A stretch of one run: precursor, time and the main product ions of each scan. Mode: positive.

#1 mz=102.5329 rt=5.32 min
Ion m/z:
56.965 70.013 79.018 88.024
intensity:
100 13 48 22

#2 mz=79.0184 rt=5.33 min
Ion m/z:
52.360 61.011 63.998 70.550 79.022
intensity:
5 15 63 17 100

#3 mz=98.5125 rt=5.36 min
Ion m/z:
56.965 70.066
intensity:
100 4

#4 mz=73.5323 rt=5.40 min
Ion m/z:
56.050 57.034 57.071 60.940 71.041
intensity:
100 40 10 6 15

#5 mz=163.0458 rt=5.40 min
Ion m/z:
80.946 84.960 105.034 116.966 122.019 138.034 139.982 140.030 163.046
intensity:
6 6 4 8 8 8 20 100 53

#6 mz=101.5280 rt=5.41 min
Ion m/z:
56.965 59.061 70.013 79.018 88.023
intensity:
100 3 18 53 16

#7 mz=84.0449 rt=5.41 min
Ion m/z:
56.050 84.045
intensity:
24 100

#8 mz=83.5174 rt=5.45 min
Ion m/z:
56.050 63.028 71.793
intensity:
100 21 35

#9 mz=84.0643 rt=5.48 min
Ion m/z:
56.050 67.055 69.058
intensity:
100 2 4

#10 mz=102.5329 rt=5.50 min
Ion m/z:
56.965 70.013 79.018 88.024
intensity:
100 9 43 19

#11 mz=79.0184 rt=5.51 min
Ion m/z:
56.137 60.440 61.011 63.998 69.625 70.528 72.193 79.022
intensity:
6 5 12 53 5 18 5 100

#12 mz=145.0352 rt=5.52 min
Ion m/z:
60.987 62.930 78.998 97.008 104.009 121.966 122.019 140.030 145.035
intensity:
4 3 6 11 4 7 100 2 16

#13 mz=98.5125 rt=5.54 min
Ion m/z:
56.965 70.066
intensity:
100 3

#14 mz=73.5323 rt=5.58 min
Ion m/z:
51.157 56.050 56.058 57.034 57.070 67.704 71.845
intensity:
6 100 14 18 9 7 12

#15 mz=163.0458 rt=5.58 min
Ion m/z:
56.966 80.945 84.960 105.034 116.966 122.019 138.034 139.982 140.030 163.046
intensity:
3 6 5 6 8 6 7 18 100 59

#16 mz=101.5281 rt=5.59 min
Ion m/z:
56.965 59.061 70.013 79.018 88.023
intensity:
100 3 17 52 15

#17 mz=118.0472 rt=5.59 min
Ion m/z:
55.055 58.066 59.074 72.081
intensity:
11 39 40 100

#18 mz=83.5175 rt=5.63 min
Ion m/z:
56.050 59.460 71.620
intensity:
100 55 92

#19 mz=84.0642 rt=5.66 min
Ion m/z:
56.050 71.084
intensity:
100 5

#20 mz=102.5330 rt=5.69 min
Ion m/z:
56.965 70.013 79.018 88.023
intensity:
100 11 39 21

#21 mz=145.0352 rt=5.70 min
Ion m/z:
60.987 62.930 78.998 97.008 104.009 121.966 122.019 140.030 145.035
intensity:
4 3 6 12 4 9 100 2 16

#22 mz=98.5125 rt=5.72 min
Ion m/z:
56.965 57.045 70.066
intensity:
100 3 3

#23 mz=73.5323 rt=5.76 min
Ion m/z:
55.055 56.050 57.034 66.793 67.093 71.460 71.464
intensity:
13 100 36 8 7 10 11

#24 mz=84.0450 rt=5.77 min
Ion m/z:
56.050 57.071 67.055 84.045
intensity:
22 1 1 100

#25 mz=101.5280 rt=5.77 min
Ion m/z:
56.965 59.061 70.013 79.018 88.024
intensity:
100 3 18 50 15

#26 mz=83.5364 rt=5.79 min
Ion m/z:
56.050 62.990 66.093
intensity:
100 16 14

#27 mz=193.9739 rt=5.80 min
Ion m/z:
58.066 107.049 135.044 152.947
intensity:
25 19 100 2

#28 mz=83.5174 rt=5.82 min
Ion m/z:
56.050 58.025
intensity:
100 23

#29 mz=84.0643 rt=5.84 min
Ion m/z:
56.050
intensity:
100

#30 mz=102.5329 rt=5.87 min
Ion m/z:
56.965 70.013 79.018 88.024
intensity:
100 8 35 17

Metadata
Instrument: Q Exactive Plus
Method: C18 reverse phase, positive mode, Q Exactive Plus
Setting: city: Newalla
State: OK
Material: backyard soil
Extract: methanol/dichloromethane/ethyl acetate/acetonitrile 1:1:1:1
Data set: Universtiy of Oklahoma USA soils 2019
